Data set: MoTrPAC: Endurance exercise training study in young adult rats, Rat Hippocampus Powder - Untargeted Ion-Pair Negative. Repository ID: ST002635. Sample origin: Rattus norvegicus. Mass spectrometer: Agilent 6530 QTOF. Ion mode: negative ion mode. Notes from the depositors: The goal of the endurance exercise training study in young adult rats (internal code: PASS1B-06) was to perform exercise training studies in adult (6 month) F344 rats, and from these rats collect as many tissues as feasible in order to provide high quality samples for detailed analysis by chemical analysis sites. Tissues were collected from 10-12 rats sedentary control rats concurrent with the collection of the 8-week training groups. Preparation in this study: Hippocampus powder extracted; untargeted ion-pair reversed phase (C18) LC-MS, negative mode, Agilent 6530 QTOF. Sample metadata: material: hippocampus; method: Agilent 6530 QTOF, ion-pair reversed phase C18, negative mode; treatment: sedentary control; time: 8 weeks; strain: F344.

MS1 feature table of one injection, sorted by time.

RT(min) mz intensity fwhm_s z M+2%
17.00 835.585 1.1e3 15 - -
17.00 861.614 1.1e3 8 - -
17.00 1089.838 9.8e2 11 - -
17.02 613.560 3.9e3 8 - -
17.02 617.225 2.4e3 9 - -
17.02 538.199 1.6e3 9 - -
17.02 706.550 1.5e3 21 - -
17.02 846.549 1.5e3 24 - -
17.02 873.564 1.4e3 21 - -
17.02 511.256 1.4e3 10 - -
17.02 731.536 1.3e3 13 - -
17.02 639.400 1.2e3 12 - -
17.02 759.474 1.0e3 8 - -
17.02 623.172 1.0e3 5 - -
17.02 623.571 9.7e2 6 - -
17.03 529.274 4.3e3 9 1 -
17.03 1029.875 3.9e3 13 1 45
17.03 535.222 3.8e3 9 1 -
17.03 649.526 3.7e3 7 1 -
17.03 425.276 3.4e3 10 - -
17.03 895.773 3.0e3 7 1 30
17.03 652.502 2.8e3 7 1 -
17.03 510.254 2.3e3 10 - -
17.03 886.572 2.3e3 7 - -
17.03 614.252 2.2e3 12 1 -
17.03 494.329 1.8e3 26 - -
17.03 426.279 1.8e3 9 - -
17.03 1014.809 1.4e3 8 - -
17.03 636.423 1.4e3 7 - -
17.03 1016.824 1.1e3 11 - -
17.03 1027.919 1.1e3 7 - -
17.03 508.283 9.7e2 5 - -
17.03 825.600 9.5e2 6 - -
17.05 465.176 2.4e3 8 - -
17.05 753.526 2.2e3 6 - -
17.05 756.500 2.2e3 8 1 -
17.05 954.657 1.6e3 21 - -
17.05 734.508 1.5e3 14 1 -
17.05 873.775 1.4e3 6 1 -
17.05 507.279 1.4e3 10 - -
17.05 1025.916 1.0e3 6 - -
17.05 699.227 9.9e2 7 - -
17.05 812.512 9.7e2 17 - -
17.05 1065.829 9.5e2 5 - -
17.07 889.525 2.0e3 16 1 -
17.07 614.562 1.7e3 12 - -
17.07 611.277 1.6e3 8 - -
17.07 620.201 1.6e3 7 - -
17.07 431.225 1.4e3 12 - -
17.07 874.582 1.4e3 41 - -
17.07 1033.985 1.1e3 13 - -
17.07 513.230 1.0e3 15 - -
17.07 835.578 9.9e2 10 - -
17.08 428.251 3.3e3 9 - -
17.08 958.966 2.0e3 9 2 -
17.08 1069.600 1.1e3 7 2 -
17.08 561.485 1.1e3 9 - -
17.08 931.524 1.0e3 6 - -
17.10 937.478 2.1e3 12 1 -
17.10 957.473 1.7e3 6 2 -
17.10 862.632 1.3e3 7 - -
17.10 783.560 1.3e3 14 - -
17.10 882.522 9.7e2 23 - -
17.12 886.590 1.7e3 8 - -
17.13 947.969 2.0e3 9 2 -
17.13 615.534 1.3e3 6 - -
17.13 572.313 1.3e3 11 - -
17.13 593.552 1.0e3 6 - -
17.15 1096.528 1.8e3 10 - -
17.15 394.258 1.8e3 7 - -
17.15 977.911 1.6e3 9 1 -
17.15 871.579 1.6e3 14 - -
17.15 1118.514 1.5e3 12 - -
17.15 937.979 1.4e3 9 2 -
17.15 874.570 1.1e3 7 - -
17.17 391.285 2.4e3 7 - -
17.17 1105.039 2.3e3 10 2 -
17.18 564.344 3.5e3 8 1 -
17.18 762.567 2.5e3 19 - -
17.18 1180.000 1.5e3 7 2 -
17.18 1158.516 1.2e3 9 - -
17.18 738.499 1.0e3 13 - -
17.18 832.668 9.8e2 28 - -
17.20 446.331 3.1e3 10 - -
17.20 1137.513 2.3e3 11 2 -
17.20 447.335 1.5e3 7 - -
17.20 935.565 9.9e2 10 - -
17.22 1138.514 2.1e3 12 - -
17.22 834.590 1.5e3 9 - -
17.22 713.627 1.2e3 22 - -
17.22 832.651 1.1e3 17 - -
17.22 850.563 1.1e3 5 1 -
17.22 748.613 1.1e3 10 - -
17.22 1097.027 1.1e3 11 - -
17.22 1016.604 1.1e3 30 - -
17.23 820.600 1.8e3 16 - -
17.23 1181.002 1.2e3 10 - -
17.23 959.619 1.2e3 32 - -
17.23 915.533 1.1e3 13 - -
17.25 762.587 1.8e3 15 - -
